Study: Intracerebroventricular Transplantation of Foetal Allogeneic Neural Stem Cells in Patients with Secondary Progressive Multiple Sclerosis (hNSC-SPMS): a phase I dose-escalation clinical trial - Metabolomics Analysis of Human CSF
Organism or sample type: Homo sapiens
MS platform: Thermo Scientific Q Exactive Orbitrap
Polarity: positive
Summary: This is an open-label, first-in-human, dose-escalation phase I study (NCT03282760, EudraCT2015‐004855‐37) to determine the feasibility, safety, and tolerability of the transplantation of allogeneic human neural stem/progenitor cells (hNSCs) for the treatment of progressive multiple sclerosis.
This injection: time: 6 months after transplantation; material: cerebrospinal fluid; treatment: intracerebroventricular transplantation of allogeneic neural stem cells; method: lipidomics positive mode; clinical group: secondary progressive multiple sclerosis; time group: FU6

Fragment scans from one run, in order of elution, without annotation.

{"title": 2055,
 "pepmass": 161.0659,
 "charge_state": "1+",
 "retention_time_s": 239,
 "moz": [54.075, 83.892, 97.129],
 "rel_int": [740, 1000, 990]}

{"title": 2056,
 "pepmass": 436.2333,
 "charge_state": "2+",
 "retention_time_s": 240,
 "moz": [58.854, 61.251, 69.767, 70.536, 78.461, 100.856, 103.600, 117.055, 128.152, 135.081, 147.690, 167.051, 201.449, 202.294, 209.117, 219.863, 233.947, 303.299],
 "rel_int": [29, 35, 31, 29, 30, 31, 34, 56, 33, 336, 35, 34, 42, 47, 1000, 39, 34, 35]}

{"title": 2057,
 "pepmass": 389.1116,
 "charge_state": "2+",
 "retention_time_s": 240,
 "moz": [52.688, 57.706, 59.146, 63.294, 66.629, 70.327, 70.374, 74.637, 75.756, 141.041, 345.721],
 "rel_int": [692, 837, 713, 828, 771, 831, 820, 771, 795, 1000, 927]}

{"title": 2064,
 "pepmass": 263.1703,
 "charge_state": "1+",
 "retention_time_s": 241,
 "moz": [83.056, 101.009, 119.019, 137.029, 161.042, 161.066, 178.057, 179.052, 179.076, 233.161],
 "rel_int": [64, 87, 1000, 699, 353, 950, 95, 195, 715, 75]}

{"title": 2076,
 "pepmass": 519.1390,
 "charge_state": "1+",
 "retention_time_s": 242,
 "moz": [125.889, 134.057, 167.055, 282.143, 365.434],
 "rel_int": [696, 709, 1000, 775, 901]}

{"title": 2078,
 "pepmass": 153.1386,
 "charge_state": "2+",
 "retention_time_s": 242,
 "moz": [63.678, 63.861, 65.273, 66.366, 78.441, 83.061, 87.649, 90.290, 91.459, 97.682, 102.105, 124.100, 153.139],
 "rel_int": [12, 12, 11, 12, 11, 25, 12, 13, 11, 12, 14, 41, 1000]}

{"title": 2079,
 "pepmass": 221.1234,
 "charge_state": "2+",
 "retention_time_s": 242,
 "moz": [60.487, 67.926, 70.880, 73.361, 76.408, 89.211, 137.181, 170.757],
 "rel_int": [799, 979, 892, 825, 853, 1000, 877, 948]}

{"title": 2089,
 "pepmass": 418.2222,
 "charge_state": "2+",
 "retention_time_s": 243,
 "moz": [51.076, 52.870, 60.053, 60.559, 61.539, 64.513, 70.741, 100.804, 117.055, 120.977, 135.080, 160.198, 173.097, 175.550, 181.205, 187.758, 191.107, 209.117],
 "rel_int": [69, 69, 64, 63, 69, 60, 65, 77, 258, 72, 537, 81, 97, 73, 88, 79, 1000, 360]}

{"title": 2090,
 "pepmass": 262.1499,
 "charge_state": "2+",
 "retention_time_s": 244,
 "moz": [51.380, 55.839, 63.564, 66.635, 71.848, 72.971, 80.287, 160.046, 178.056, 231.029, 250.408],
 "rel_int": [51, 51, 57, 54, 54, 55, 58, 1000, 564, 64, 74]}

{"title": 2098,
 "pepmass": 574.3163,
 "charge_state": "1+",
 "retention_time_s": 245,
 "moz": [54.189, 59.957, 61.472, 64.763, 78.264, 80.061, 86.624, 108.291, 116.783, 167.482, 480.931],
 "rel_int": [864, 939, 817, 940, 891, 923, 908, 932, 963, 913, 1000]}

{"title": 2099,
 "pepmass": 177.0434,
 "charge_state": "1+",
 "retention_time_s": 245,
 "moz": [58.291, 59.431, 59.450, 59.986, 71.431, 86.037, 141.288, 170.871],
 "rel_int": [872, 712, 907, 686, 727, 828, 884, 1000]}

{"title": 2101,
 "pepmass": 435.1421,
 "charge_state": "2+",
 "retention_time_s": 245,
 "moz": [50.497, 57.092, 66.464, 67.432, 71.871, 135.173, 142.840, 327.192, 360.615],
 "rel_int": [685, 649, 814, 922, 762, 832, 936, 1000, 952]}

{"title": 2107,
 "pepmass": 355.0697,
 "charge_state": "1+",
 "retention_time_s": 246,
 "moz": [62.919, 77.875, 91.058, 184.130, 285.010, 319.053],
 "rel_int": [223, 189, 1000, 207, 534, 238]}

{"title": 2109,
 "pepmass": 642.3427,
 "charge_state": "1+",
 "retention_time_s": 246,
 "moz": [132.059, 320.221, 361.196, 375.160, 376.309, 598.128],
 "rel_int": [871, 979, 980, 836, 1000, 896]}

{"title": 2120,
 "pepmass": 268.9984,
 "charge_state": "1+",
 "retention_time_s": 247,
 "moz": [61.456, 65.406, 104.993, 105.603, 200.539, 236.121],
 "rel_int": [124, 119, 1000, 134, 110, 137]}

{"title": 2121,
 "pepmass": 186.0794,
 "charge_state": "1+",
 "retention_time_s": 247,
 "moz": [96.971, 121.017, 139.027, 150.913],
 "rel_int": [278, 1000, 654, 331]}

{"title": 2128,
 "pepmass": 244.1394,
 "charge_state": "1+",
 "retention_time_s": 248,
 "moz": [61.012, 101.009, 119.019, 137.030, 142.035, 160.045, 160.812, 161.066, 179.052, 179.076, 184.082, 232.042],
 "rel_int": [36, 89, 1000, 501, 469, 179, 52, 606, 58, 555, 57, 56]}

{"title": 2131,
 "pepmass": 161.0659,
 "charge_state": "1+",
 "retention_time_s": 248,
 "moz": [52.496, 86.413, 100.440, 105.070, 138.261],
 "rel_int": [743, 831, 810, 1000, 961]}

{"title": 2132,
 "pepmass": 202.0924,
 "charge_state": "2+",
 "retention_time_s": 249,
 "moz": [50.506, 51.646, 70.063, 70.990, 81.776, 110.243, 118.035, 119.019, 120.764, 128.167, 128.690, 136.046, 137.029, 142.035, 160.045, 178.056],
 "rel_int": [35, 29, 35, 42, 43, 41, 58, 55, 38, 42, 40, 55, 65, 277, 1000, 759]}

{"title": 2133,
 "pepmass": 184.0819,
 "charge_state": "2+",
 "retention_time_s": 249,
 "moz": [50.547, 52.489, 67.777, 72.117, 75.938, 89.488, 101.009, 106.407, 119.019, 137.030, 142.035, 143.755, 160.046, 161.041, 161.066, 179.077],
 "rel_int": [28, 34, 38, 32, 28, 35, 74, 32, 1000, 755, 436, 34, 209, 37, 114, 124]}

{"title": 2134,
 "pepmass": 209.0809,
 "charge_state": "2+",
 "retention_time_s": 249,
 "moz": [57.034, 107.050, 135.080, 149.023, 167.055],
 "rel_int": [12, 62, 1000, 268, 99]}

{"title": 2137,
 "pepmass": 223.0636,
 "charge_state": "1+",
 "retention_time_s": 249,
 "moz": [52.037, 164.825, 195.125, 204.888, 223.063],
 "rel_int": [183, 251, 212, 251, 1000]}

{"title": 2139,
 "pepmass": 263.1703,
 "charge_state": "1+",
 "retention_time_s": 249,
 "moz": [101.009, 119.019, 137.030, 160.045, 161.039, 161.066, 174.065, 175.853, 179.052, 179.076, 197.858, 203.113],
 "rel_int": [106, 901, 584, 77, 296, 1000, 45, 44, 209, 668, 56, 66]}

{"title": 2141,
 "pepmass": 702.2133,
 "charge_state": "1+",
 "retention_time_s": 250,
 "moz": [57.919, 57.930, 69.090, 122.009, 283.765, 320.208, 406.350, 549.493],
 "rel_int": [735, 800, 703, 974, 992, 1000, 922, 832]}

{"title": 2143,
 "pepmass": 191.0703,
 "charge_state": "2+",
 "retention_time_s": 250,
 "moz": [57.034, 74.920, 77.661, 107.050, 135.081, 149.023, 167.055],
 "rel_int": [23, 20, 20, 43, 302, 1000, 84]}

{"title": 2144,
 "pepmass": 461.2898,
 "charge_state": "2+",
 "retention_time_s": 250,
 "moz": [51.849, 67.994, 72.474, 99.714, 135.081, 139.942, 166.791, 181.660, 209.117, 382.058, 428.697],
 "rel_int": [261, 280, 339, 380, 1000, 322, 322, 312, 816, 393, 368]}

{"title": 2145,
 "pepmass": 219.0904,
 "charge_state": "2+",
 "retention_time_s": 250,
 "moz": [98.976, 116.986, 134.657, 134.996, 153.007, 153.967, 176.983, 177.044],
 "rel_int": [744, 751, 72, 1000, 181, 122, 215, 98]}

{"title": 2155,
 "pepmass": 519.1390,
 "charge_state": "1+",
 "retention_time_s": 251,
 "moz": [54.972, 83.939, 86.891, 91.058, 299.062, 392.116],
 "rel_int": [511, 489, 560, 689, 1000, 623]}

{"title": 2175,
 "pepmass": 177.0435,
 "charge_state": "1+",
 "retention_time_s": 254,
 "moz": [53.028, 95.562, 99.462, 102.883],
 "rel_int": [959, 922, 1000, 951]}

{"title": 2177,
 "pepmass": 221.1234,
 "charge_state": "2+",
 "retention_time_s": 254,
 "moz": [54.157, 71.246, 83.077, 97.811, 123.226, 171.244, 182.520],
 "rel_int": [779, 958, 770, 891, 891, 972, 1000]}

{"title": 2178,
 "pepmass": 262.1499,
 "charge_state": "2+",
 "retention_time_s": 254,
 "moz": [52.288, 53.216, 63.257, 63.457, 65.571, 67.787, 81.412, 104.531, 105.401, 119.019, 142.035, 149.023, 157.666, 160.045, 167.299, 178.056],
 "rel_int": [31, 36, 35, 35, 40, 41, 37, 44, 38, 38, 66, 41, 40, 1000, 39, 542]}

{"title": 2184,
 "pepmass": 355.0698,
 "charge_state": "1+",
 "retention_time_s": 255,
 "moz": [69.029, 71.202, 91.058, 102.770, 228.620, 285.009],
 "rel_int": [147, 173, 1000, 182, 183, 499]}

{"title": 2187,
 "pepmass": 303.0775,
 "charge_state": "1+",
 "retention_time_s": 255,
 "moz": [53.907, 71.012, 80.871, 108.905, 188.817],
 "rel_int": [685, 770, 739, 859, 1000]}

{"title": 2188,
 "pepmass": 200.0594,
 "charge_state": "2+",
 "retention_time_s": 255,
 "moz": [56.277, 62.172, 64.868, 72.802, 89.440, 98.976, 102.116, 105.551, 116.986, 134.997, 137.252, 153.007, 158.012, 158.117, 176.983, 177.043],
 "rel_int": [84, 80, 77, 88, 78, 688, 99, 78, 831, 1000, 86, 337, 133, 101, 302, 77]}

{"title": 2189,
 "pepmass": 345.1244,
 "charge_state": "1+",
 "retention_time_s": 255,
 "moz": [97.019, 123.028, 228.734, 261.030, 285.298],
 "rel_int": [76, 87, 81, 1000, 138]}

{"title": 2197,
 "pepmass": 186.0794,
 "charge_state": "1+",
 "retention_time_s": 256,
 "moz": [70.898, 102.879, 105.033, 121.017, 139.027, 140.975, 144.032, 162.044],
 "rel_int": [234, 235, 222, 1000, 1000, 272, 476, 296]}

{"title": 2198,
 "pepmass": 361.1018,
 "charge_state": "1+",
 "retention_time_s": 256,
 "moz": [62.020, 137.070, 139.986, 150.894, 201.225, 258.997, 271.296, 277.008, 352.895],
 "rel_int": [338, 372, 454, 384, 392, 600, 397, 1000, 421]}

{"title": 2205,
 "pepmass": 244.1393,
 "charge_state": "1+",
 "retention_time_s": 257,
 "moz": [86.028, 101.009, 101.950, 119.019, 137.030, 142.035, 160.045, 161.041, 161.066, 179.051, 179.076, 184.082, 242.005],
 "rel_int": [41, 118, 37, 1000, 672, 719, 434, 73, 802, 54, 762, 43, 40]}

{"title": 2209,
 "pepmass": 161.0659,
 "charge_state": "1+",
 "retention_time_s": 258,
 "moz": [50.320, 52.593, 61.425, 62.347, 69.986, 147.751],
 "rel_int": [698, 761, 749, 843, 841, 1000]}

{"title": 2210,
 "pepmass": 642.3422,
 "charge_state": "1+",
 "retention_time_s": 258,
 "moz": [232.139, 233.120, 360.798, 376.038, 376.110, 586.958, 635.096],
 "rel_int": [839, 801, 776, 720, 1000, 875, 869]}

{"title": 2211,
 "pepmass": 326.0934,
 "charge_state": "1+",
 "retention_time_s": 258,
 "moz": [90.027, 148.151, 167.150, 178.789, 261.030],
 "rel_int": [291, 324, 359, 346, 1000]}

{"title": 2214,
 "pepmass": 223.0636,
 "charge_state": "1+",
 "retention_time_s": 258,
 "moz": [54.456, 56.285, 58.229, 58.575, 59.557, 60.826, 67.604, 78.351, 94.687, 96.104, 105.434, 164.865, 223.062],
 "rel_int": [146, 167, 167, 144, 165, 152, 170, 183, 187, 192, 193, 230, 1000]}

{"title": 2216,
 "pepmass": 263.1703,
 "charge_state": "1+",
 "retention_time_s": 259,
 "moz": [79.062, 101.009, 101.950, 119.019, 137.030, 160.045, 161.039, 161.066, 178.056, 179.051, 179.076, 203.113, 232.222],
 "rel_int": [25, 96, 31, 1000, 694, 59, 268, 875, 38, 161, 700, 75, 31]}

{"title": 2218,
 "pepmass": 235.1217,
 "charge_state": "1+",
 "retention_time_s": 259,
 "moz": [64.896, 79.242, 95.998, 107.544],
 "rel_int": [877, 766, 743, 1000]}

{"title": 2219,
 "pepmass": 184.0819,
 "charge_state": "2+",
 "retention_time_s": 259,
 "moz": [51.922, 54.835, 57.071, 57.453, 65.215, 65.995, 72.415, 79.032, 101.009, 101.116, 119.019, 137.030, 142.035, 160.046, 161.041, 161.066, 179.051, 179.076],
 "rel_int": [21, 19, 19, 20, 22, 20, 23, 23, 56, 30, 1000, 592, 326, 187, 26, 94, 32, 68]}

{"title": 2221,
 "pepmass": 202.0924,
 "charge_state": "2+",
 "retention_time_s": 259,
 "moz": [67.936, 69.723, 72.799, 75.211, 75.956, 92.155, 93.055, 97.133, 119.019, 135.556, 136.046, 137.030, 142.035, 160.045, 178.056, 187.915, 196.644, 214.326],
 "rel_int": [39, 35, 41, 38, 35, 38, 36, 37, 90, 37, 67, 73, 265, 1000, 714, 43, 45, 38]}

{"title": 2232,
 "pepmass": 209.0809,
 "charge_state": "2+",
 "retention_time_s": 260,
 "moz": [57.034, 75.045, 107.050, 135.080, 149.023, 149.044, 167.055],
 "rel_int": [13, 14, 67, 1000, 263, 11, 92]}

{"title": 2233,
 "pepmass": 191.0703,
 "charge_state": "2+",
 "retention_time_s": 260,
 "moz": [61.588, 69.355, 74.053, 79.855, 89.907, 102.772, 107.050, 107.248, 114.455, 121.029, 135.080, 147.080, 149.023, 167.034, 167.056, 169.035],
 "rel_int": [16, 15, 17, 17, 19, 18, 39, 18, 17, 26, 257, 19, 1000, 21, 83, 35]}

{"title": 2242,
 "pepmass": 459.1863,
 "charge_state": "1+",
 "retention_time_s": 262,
 "moz": [296.142, 380.411, 399.164, 417.175],
 "rel_int": [506, 501, 1000, 563]}

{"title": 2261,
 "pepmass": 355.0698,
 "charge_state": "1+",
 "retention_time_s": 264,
 "moz": [56.641, 60.523, 91.058, 118.180, 140.622, 152.942, 285.010],
 "rel_int": [140, 150, 1000, 181, 165, 176, 382]}

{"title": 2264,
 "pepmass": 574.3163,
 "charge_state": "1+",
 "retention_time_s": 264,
 "moz": [50.769, 55.427, 69.517, 79.478, 87.397, 91.054],
 "rel_int": [789, 808, 892, 869, 1000, 982]}

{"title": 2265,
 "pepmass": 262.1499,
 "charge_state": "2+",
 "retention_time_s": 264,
 "moz": [57.521, 58.478, 59.697, 81.036, 83.008, 90.371, 112.573, 119.019, 122.469, 122.835, 142.035, 160.045, 178.056, 259.182],
 "rel_int": [35, 31, 33, 40, 39, 43, 44, 45, 40, 43, 131, 1000, 589, 44]}

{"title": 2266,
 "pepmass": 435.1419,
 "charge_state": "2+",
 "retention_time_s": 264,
 "moz": [54.391, 62.724, 63.255, 72.993, 80.032, 98.769, 189.544, 209.588, 253.703, 255.562, 361.147, 377.404, 399.164],
 "rel_int": [398, 418, 552, 530, 454, 472, 529, 494, 507, 575, 704, 511, 1000]}

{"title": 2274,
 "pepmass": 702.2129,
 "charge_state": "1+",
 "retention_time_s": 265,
 "moz": [52.923, 60.003, 288.783, 331.238, 335.957],
 "rel_int": [749, 826, 1000, 889, 964]}

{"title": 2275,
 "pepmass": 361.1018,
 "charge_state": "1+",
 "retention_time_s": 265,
 "moz": [103.920, 116.084, 258.998, 277.007],
 "rel_int": [277, 250, 410, 1000]}

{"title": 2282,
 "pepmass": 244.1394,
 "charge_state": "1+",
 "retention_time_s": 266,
 "moz": [101.009, 119.019, 137.030, 142.035, 160.045, 161.043, 161.066, 179.053, 179.076],
 "rel_int": [42, 1000, 608, 497, 303, 41, 791, 66, 689]}

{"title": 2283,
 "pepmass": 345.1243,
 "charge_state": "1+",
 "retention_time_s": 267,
 "moz": [57.030, 89.120, 143.129, 261.031],
 "rel_int": [61, 76, 77, 1000]}

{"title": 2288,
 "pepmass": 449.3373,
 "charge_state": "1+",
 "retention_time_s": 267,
 "moz": [60.190, 60.242, 82.399, 82.723, 89.481, 103.767, 136.993, 331.432, 367.377],
 "rel_int": [667, 639, 819, 697, 690, 703, 1000, 848, 855]}

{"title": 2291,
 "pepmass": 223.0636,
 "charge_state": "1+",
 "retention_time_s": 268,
 "moz": [129.149, 155.082, 174.074, 223.063],
 "rel_int": [267, 240, 283, 1000]}

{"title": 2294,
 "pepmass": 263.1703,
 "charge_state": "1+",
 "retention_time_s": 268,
 "moz": [52.067, 85.970, 101.009, 119.019, 121.024, 137.030, 137.971, 155.980, 160.045, 161.040, 161.066, 179.051, 179.076, 195.868, 203.112],
 "rel_int": [21, 22, 103, 1000, 27, 594, 29, 25, 58, 207, 802, 186, 702, 25, 30]}

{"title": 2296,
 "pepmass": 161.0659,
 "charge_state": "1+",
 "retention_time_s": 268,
 "moz": [60.662, 64.640, 75.463, 84.527, 88.847, 105.822],
 "rel_int": [909, 929, 834, 798, 1000, 838]}

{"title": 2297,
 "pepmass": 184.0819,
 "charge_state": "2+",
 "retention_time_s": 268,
 "moz": [57.301, 57.899, 59.253, 65.349, 71.086, 78.749, 86.097, 91.074, 101.009, 118.623, 119.019, 130.341, 137.029, 142.035, 160.046, 161.040, 161.066, 179.076],
 "rel_int": [24, 21, 24, 28, 29, 24, 39, 23, 84, 24, 1000, 26, 646, 445, 208, 54, 100, 62]}

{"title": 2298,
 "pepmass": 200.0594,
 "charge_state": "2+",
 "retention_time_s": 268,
 "moz": [63.976, 72.795, 76.785, 96.012, 98.976, 112.944, 114.983, 116.107, 116.986, 134.997, 135.033, 153.007, 153.967, 158.014, 176.983, 190.207],
 "rel_int": [63, 61, 84, 66, 621, 80, 150, 84, 861, 1000, 106, 390, 133, 107, 453, 84]}

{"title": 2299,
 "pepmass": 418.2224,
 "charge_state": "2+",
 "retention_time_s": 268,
 "moz": [55.105, 57.644, 77.112, 89.415, 105.289, 111.672, 117.055, 135.080, 161.097, 173.096, 191.107, 209.117, 213.486, 215.549],
 "rel_int": [56, 50, 56, 60, 61, 70, 170, 429, 77, 112, 1000, 425, 63, 77]}

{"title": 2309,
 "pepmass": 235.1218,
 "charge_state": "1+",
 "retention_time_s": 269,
 "moz": [61.857, 66.354, 68.825, 72.804, 135.059, 161.788],
 "rel_int": [868, 788, 767, 922, 1000, 985]}

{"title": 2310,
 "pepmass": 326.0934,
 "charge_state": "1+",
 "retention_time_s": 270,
 "moz": [57.293, 67.703, 89.578, 121.627, 159.621, 237.132, 261.032, 291.484],
 "rel_int": [341, 425, 415, 487, 455, 432, 1000, 436]}

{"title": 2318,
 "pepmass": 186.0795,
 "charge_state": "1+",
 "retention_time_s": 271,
 "moz": [76.882, 121.017, 139.027, 144.032, 164.067],
 "rel_int": [192, 1000, 879, 375, 201]}

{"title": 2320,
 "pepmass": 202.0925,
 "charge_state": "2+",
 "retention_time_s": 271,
 "moz": [50.875, 72.493, 89.072, 91.746, 92.161, 118.035, 119.019, 130.726, 136.045, 137.029, 142.035, 160.045, 178.056, 202.094],
 "rel_int": [34, 39, 47, 44, 56, 50, 81, 51, 74, 102, 264, 1000, 926, 51]}

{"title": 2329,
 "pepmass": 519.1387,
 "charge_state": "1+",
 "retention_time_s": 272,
 "moz": [65.677, 68.050, 210.545, 291.446],
 "rel_int": [753, 1000, 995, 946]}

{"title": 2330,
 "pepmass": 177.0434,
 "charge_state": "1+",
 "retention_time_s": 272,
 "moz": [56.233, 61.440, 92.161, 133.293, 144.286],
 "rel_int": [931, 714, 1000, 762, 792]}

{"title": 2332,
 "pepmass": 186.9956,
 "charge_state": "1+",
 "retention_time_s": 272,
 "moz": [72.909, 89.108, 104.993, 140.004, 163.977],
 "rel_int": [235, 244, 1000, 343, 533]}

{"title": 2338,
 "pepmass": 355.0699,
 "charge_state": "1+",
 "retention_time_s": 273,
 "moz": [77.060, 91.058, 119.893, 142.115, 169.871, 285.009, 350.239],
 "rel_int": [162, 1000, 176, 192, 202, 548, 188]}

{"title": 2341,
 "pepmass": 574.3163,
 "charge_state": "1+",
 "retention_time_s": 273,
 "moz": [136.863, 244.004, 299.166, 336.234, 502.472],
 "rel_int": [804, 893, 784, 789, 1000]}

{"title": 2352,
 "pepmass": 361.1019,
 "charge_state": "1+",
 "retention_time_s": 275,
 "moz": [58.893, 61.944, 157.020, 277.008, 333.213],
 "rel_int": [444, 300, 408, 1000, 412]}
